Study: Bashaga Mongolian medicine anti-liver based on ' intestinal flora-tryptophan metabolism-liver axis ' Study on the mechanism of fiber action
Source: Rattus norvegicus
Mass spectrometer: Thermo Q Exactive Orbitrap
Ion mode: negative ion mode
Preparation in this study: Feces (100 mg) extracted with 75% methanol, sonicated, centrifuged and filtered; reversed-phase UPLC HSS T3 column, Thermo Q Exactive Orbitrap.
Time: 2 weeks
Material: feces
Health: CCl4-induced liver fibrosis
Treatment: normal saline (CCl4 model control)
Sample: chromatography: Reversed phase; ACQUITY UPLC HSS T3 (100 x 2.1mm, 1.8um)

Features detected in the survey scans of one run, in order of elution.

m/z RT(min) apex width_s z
323.222 7.32 5.7e4 9 -
396.092 7.32 3.9e4 15 -
441.193 7.32 3.8e4 17 -
434.068 7.32 3.4e4 11 -
348.229 7.32 2.9e4 24 -
210.949 7.32 2.5e4 13 -
513.288 7.32 2.5e4 33 -
309.856 7.32 2.0e4 39 -
328.827 7.32 1.8e4 20 -
479.298 7.36 1.9e5 9 -
530.302 7.36 1.6e5 9 -
480.310 7.36 1.5e5 9 1
297.827 7.36 1.0e5 46 -
612.261 7.36 9.9e4 9 -
640.256 7.36 8.3e4 6 -
686.260 7.36 7.4e4 9 -
325.854 7.36 7.4e4 63 -
199.886 7.36 6.7e4 124 -
191.931 7.36 6.1e4 118 -
125.898 7.36 3.2e4 33 -
306.868 7.36 2.9e4 11 -
241.911 7.36 2.8e4 15 -
116.930 7.36 2.7e4 22 -
315.254 7.40 1.7e5 11 -
104.927 7.40 1.4e5 124 -
144.942 7.40 1.4e5 161 -
188.932 7.40 1.2e5 118 -
242.900 7.40 8.9e4 57 -
314.817 7.40 7.0e4 50 -
196.926 7.40 6.7e4 28 -
326.830 7.40 5.7e4 74 -
147.941 7.40 5.5e4 105 -
469.295 7.40 5.3e4 13 -
459.312 7.40 5.0e4 11 -
291.197 7.40 4.7e4 9 -
408.788 7.40 4.6e4 13 -
322.851 7.40 4.4e4 31 -
100.952 7.40 3.7e4 24 -
316.815 7.40 3.5e4 13 -
335.862 7.40 2.9e4 54 -
